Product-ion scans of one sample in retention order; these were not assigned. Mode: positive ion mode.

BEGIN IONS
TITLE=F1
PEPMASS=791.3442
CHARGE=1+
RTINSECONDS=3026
102.098 518
121.022 147
183.984 884
314.252 386
315.243 999
437.703 84
522.895 63
548.973 204
651.501 128
775.339 449
END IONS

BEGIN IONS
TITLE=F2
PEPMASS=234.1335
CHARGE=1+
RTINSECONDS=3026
54.962 156
71.043 138
83.018 120
101.035 135
111.037 501
155.099 722
173.039 999
199.085 144
217.109 779
234.137 596
END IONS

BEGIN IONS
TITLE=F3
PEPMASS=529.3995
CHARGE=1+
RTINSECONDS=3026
59.976 23
102.133 999
184.086 193
511.371 46
END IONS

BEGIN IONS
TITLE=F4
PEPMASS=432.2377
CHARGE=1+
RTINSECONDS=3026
98.912 121
119.044 999
123.061 66
135.048 281
209.222 67
361.013 56
361.866 73
362.233 76
372.071 53
415.032 59
END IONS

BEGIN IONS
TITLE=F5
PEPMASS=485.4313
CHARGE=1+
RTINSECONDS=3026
58.935 999
202.049 127
284.157 81
285.032 130
357.863 182
373.719 139
385.269 91
397.692 72
401.746 287
467.402 107
END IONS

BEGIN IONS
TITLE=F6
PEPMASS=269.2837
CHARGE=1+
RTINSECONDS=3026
54.983 333
57.073 129
69.032 68
71.056 43
81.030 59
83.052 77
84.991 37
97.070 49
99.046 999
125.046 38
END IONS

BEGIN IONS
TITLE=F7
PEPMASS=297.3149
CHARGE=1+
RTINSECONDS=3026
54.920 226
69.012 174
73.000 218
91.123 181
97.086 156
225.046 382
226.036 203
226.941 999
229.015 176
282.980 181
END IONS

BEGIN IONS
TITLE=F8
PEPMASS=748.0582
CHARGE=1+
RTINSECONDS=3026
87.991 999
102.106 226
184.192 66
354.718 99
382.712 62
473.841 71
525.830 62
539.897 69
550.812 68
651.242 68
END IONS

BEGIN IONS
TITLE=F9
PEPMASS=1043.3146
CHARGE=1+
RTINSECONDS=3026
384.996 292
426.715 588
441.881 183
468.835 496
484.011 216
510.872 445
525.979 422
552.892 999
560.943 195
698.809 248
END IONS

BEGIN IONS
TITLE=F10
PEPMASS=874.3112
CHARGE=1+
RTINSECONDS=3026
80.899 51
95.044 41
118.047 44
314.321 999
568.458 39
575.518 298
576.626 41
577.531 82
601.623 152
723.548 39
END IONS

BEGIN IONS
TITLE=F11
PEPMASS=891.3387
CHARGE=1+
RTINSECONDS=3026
300.957 142
307.231 155
314.269 999
470.993 170
475.830 158
522.067 171
522.512 170
530.755 151
573.962 207
691.080 256
END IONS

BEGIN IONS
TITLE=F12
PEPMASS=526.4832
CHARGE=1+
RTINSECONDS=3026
83.034 447
89.070 999
202.170 377
257.263 390
327.138 441
376.247 437
385.229 343
399.949 476
400.928 578
508.375 478
END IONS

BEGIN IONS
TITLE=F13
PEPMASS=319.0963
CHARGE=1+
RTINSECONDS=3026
99.015 999
104.860 87
109.060 112
111.074 160
121.047 753
148.959 229
225.033 507
258.902 160
273.140 82
301.224 158
END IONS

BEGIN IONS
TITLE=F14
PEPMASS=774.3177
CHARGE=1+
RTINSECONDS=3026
315.342 674
316.298 538
384.748 456
426.814 493
468.852 696
510.837 999
542.770 484
579.035 458
606.009 539
715.909 650
END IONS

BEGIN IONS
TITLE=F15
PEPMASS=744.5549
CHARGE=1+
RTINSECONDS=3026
125.018 40
183.929 999
467.927 37
511.798 65
512.830 58
539.861 85
579.687 39
600.985 46
603.575 362
621.922 67
END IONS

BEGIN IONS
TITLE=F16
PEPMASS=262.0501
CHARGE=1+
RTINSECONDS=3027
57.085 187
99.015 226
115.009 151
150.141 120
158.874 304
159.937 173
173.821 117
177.838 999
189.952 110
217.906 175
END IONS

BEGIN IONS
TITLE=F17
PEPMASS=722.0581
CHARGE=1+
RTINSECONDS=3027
102.043 941
386.664 764
402.707 837
426.170 554
467.344 999
541.792 580
568.556 903
575.669 714
582.880 904
602.138 952
END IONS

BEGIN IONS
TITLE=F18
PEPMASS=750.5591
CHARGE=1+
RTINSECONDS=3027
85.069 36
88.106 145
89.061 49
91.045 34
102.106 115
118.940 27
125.028 62
184.000 999
361.346 93
392.193 72
END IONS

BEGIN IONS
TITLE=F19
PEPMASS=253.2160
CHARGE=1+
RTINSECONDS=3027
56.964 680
69.068 331
81.006 447
97.060 314
98.987 931
123.052 332
141.044 999
179.166 364
197.094 890
228.909 575
END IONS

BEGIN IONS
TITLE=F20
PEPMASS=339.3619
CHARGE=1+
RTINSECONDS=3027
56.955 999
68.921 596
80.954 481
83.027 963
95.111 474
97.113 973
98.086 560
111.092 449
304.329 436
322.315 617
END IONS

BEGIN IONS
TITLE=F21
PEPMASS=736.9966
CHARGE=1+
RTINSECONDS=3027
102.094 999
384.942 276
426.807 305
468.917 519
483.652 280
510.851 285
525.995 476
552.974 963
584.969 559
659.005 268
END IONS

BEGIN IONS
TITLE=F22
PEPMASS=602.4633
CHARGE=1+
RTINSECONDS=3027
81.026 850
88.102 582
97.054 715
264.191 518
412.719 999
427.768 419
454.670 691
469.692 483
534.332 544
539.048 508
END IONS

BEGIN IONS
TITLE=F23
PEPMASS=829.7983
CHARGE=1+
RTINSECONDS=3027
95.104 45
179.192 32
184.042 241
225.255 40
340.968 32
523.526 514
569.500 80
570.043 35
570.585 999
812.069 39
END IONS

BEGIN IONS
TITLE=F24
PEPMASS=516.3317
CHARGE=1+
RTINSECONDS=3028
85.012 42
88.078 663
89.109 173
102.084 999
119.101 99
126.991 38
327.298 47
355.431 93
415.152 33
507.666 58
END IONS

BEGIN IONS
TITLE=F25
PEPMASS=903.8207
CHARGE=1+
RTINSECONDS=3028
83.026 111
135.158 110
149.127 67
184.139 86
265.081 65
602.722 62
603.592 741
604.484 999
605.599 223
725.701 61
END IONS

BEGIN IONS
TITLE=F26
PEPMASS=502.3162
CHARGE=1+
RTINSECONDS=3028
74.032 811
75.064 393
84.894 299
119.127 303
133.043 274
159.021 241
202.977 380
308.280 999
425.306 210
485.562 366
END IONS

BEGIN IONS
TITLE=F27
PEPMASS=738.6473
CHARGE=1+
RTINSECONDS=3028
86.115 50
88.110 66
101.974 159
183.970 999
185.105 263
465.767 40
534.946 32
556.023 32
616.901 89
721.502 52
END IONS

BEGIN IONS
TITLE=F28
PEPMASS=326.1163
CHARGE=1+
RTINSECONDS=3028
56.986 103
58.960 259
70.979 65
88.076 98
117.128 47
141.957 45
183.019 83
228.021 45
242.025 999
283.863 58
END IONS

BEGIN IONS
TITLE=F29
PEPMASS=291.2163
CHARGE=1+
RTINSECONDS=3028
59.026 236
81.091 129
109.138 110
121.056 999
123.028 151
151.124 118
179.075 152
197.028 405
203.181 119
273.343 128
END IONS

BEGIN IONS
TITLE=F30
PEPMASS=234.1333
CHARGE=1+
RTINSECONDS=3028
56.993 912
95.094 59
101.101 42
109.025 32
118.056 52
123.126 83
179.125 999
217.170 64
218.222 34
219.108 35
END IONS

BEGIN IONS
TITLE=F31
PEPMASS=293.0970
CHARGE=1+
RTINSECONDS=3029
57.011 106
58.970 129
69.015 78
71.091 123
95.023 101
100.980 999
123.049 977
149.002 271
197.137 165
233.153 73
END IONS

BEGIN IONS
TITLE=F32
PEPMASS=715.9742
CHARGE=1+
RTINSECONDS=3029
385.947 390
427.738 665
442.713 378
469.721 650
484.706 400
511.980 999
515.828 613
544.035 432
579.957 731
606.981 473
END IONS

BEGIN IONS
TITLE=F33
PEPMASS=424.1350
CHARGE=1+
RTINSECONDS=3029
57.015 356
85.069 391
88.084 476
89.060 366
98.976 999
239.192 345
353.983 579
355.757 190
381.682 735
424.139 923
END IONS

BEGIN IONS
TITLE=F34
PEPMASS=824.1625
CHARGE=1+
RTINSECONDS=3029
88.123 376
102.127 469
184.144 303
356.697 206
384.165 262
468.702 311
483.762 232
525.994 333
552.839 999
584.911 327
END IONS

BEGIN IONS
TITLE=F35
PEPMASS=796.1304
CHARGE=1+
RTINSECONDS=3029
102.071 999
103.104 210
402.121 50
429.669 120
451.096 51
467.417 66
485.832 61
527.825 52
556.033 146
587.802 106
END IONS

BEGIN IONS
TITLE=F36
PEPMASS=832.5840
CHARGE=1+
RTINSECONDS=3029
146.968 130
149.053 141
184.021 999
238.918 143
299.007 350
355.034 735
358.941 216
649.541 610
773.814 260
832.582 498
END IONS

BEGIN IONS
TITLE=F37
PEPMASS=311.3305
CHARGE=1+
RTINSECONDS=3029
57.067 78
69.075 42
73.030 171
83.063 28
90.990 168
149.034 27
221.094 741
225.046 411
226.980 78
238.969 999
END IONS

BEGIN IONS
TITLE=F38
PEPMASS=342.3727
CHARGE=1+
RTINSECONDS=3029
54.916 142
56.993 999
71.042 436
72.967 134
83.019 267
91.088 168
96.974 259
98.949 334
99.980 296
102.014 335
END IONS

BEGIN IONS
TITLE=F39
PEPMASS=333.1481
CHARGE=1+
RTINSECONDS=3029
57.039 338
95.024 265
97.062 273
98.884 336
148.915 400
163.166 325
197.052 999
273.020 639
291.122 512
297.230 306
END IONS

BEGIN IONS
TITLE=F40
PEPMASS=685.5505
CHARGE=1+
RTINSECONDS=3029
72.948 107
225.141 174
240.195 62
299.245 72
358.764 107
359.181 97
359.824 226
428.960 103
430.116 124
570.527 999
END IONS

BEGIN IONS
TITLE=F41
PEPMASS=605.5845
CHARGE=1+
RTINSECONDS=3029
69.051 676
85.016 669
95.112 426
108.950 416
135.136 468
299.188 839
300.251 452
346.256 753
571.420 984
571.739 999
END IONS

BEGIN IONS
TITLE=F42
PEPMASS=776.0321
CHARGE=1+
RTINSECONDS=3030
384.706 664
426.793 541
468.852 492
483.846 505
510.960 999
514.823 460
543.030 497
578.926 467
605.986 431
715.970 938
END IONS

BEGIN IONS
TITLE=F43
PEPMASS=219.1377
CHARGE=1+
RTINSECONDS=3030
44.964 115
54.979 77
84.093 100
100.108 999
101.020 131
111.082 200
111.993 225
155.031 109
156.015 325
174.113 163
END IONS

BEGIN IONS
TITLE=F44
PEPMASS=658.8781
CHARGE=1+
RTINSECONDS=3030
408.764 562
465.812 405
493.005 279
507.840 999
508.333 197
510.849 303
534.890 726
616.882 869
617.335 156
619.715 134
END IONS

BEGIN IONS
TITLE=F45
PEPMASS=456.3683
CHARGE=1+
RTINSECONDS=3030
58.985 543
111.003 999
211.264 643
231.195 943
232.192 757
356.020 489
357.085 754
401.164 505
431.231 645
438.075 827
END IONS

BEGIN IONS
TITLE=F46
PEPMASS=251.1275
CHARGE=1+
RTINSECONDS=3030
56.949 138
58.957 999
95.051 119
98.881 231
109.087 29
120.067 87
135.047 37
148.954 255
153.019 78
233.027 107
END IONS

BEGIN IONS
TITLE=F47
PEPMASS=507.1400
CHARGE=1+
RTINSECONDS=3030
88.082 182
89.084 102
123.070 961
123.950 125
353.688 357
381.817 999
411.363 133
412.232 100
423.656 543
466.208 124
END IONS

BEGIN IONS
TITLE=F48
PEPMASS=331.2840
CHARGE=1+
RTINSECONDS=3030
56.958 288
81.019 133
83.023 110
90.978 139
95.061 157
99.022 999
108.028 192
148.964 98
228.803 128
313.337 146
END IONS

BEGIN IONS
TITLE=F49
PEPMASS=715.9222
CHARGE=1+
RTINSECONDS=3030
384.769 764
399.776 247
426.762 548
468.736 661
483.727 226
510.925 999
521.890 241
542.822 258
578.903 547
605.900 300
END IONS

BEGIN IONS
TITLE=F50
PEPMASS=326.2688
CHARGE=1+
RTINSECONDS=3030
56.978 199
58.927 344
71.068 134
85.079 91
88.053 162
88.967 71
117.088 74
121.058 100
183.113 111
242.030 999
END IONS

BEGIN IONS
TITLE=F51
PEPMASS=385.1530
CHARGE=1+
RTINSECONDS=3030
73.011 211
91.128 158
101.039 279
111.054 603
129.017 999
147.009 649
225.100 161
226.935 296
284.944 249
355.174 186
END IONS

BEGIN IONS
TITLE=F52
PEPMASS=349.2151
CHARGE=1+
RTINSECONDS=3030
56.992 65
71.096 32
81.014 35
99.073 36
102.134 999
146.941 465
163.054 55
212.948 40
228.911 111
303.293 46
END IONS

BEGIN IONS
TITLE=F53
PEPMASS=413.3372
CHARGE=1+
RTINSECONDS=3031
57.030 183
71.002 299
101.085 90
102.111 999
111.094 171
129.076 110
277.044 100
294.952 80
353.224 106
357.901 148
END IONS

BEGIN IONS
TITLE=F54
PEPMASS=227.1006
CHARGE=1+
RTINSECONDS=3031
54.940 999
56.984 42
69.074 26
72.929 231
81.015 21
83.059 578
95.027 23
107.079 20
121.080 34
209.067 31
END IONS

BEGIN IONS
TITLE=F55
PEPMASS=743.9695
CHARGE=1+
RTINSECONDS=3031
412.744 403
426.888 102
427.999 157
454.685 465
496.859 368
511.850 729
538.986 999
578.886 107
620.939 864
701.992 103
END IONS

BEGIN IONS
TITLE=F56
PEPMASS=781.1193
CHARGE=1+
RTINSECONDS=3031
88.100 999
183.923 302
354.706 170
467.797 181
509.915 159
524.802 377
552.007 792
584.028 610
598.631 157
758.526 144
END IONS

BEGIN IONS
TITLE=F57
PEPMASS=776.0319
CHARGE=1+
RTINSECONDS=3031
102.116 820
386.654 304
401.933 335
470.786 570
513.010 999
516.937 566
545.052 395
580.898 715
608.041 313
717.969 625
END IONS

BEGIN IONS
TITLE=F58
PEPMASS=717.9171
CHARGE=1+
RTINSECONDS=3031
386.787 649
470.831 999
485.758 829
495.792 918
512.852 797
523.850 908
544.925 581
566.006 537
580.904 882
607.918 721
END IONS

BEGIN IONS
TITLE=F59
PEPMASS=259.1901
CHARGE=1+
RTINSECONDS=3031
54.966 635
56.911 713
93.087 517
99.008 525
101.104 999
111.003 861
122.960 880
133.038 497
147.062 753
216.964 539
END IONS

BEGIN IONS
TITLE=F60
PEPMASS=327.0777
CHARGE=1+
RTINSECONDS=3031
56.985 52
73.072 67
91.007 75
98.934 153
221.014 841
225.080 263
227.225 48
234.033 41
239.040 999
252.019 45
END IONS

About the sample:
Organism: Homo sapiens
MS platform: Orbitrap Eclipse
Preparation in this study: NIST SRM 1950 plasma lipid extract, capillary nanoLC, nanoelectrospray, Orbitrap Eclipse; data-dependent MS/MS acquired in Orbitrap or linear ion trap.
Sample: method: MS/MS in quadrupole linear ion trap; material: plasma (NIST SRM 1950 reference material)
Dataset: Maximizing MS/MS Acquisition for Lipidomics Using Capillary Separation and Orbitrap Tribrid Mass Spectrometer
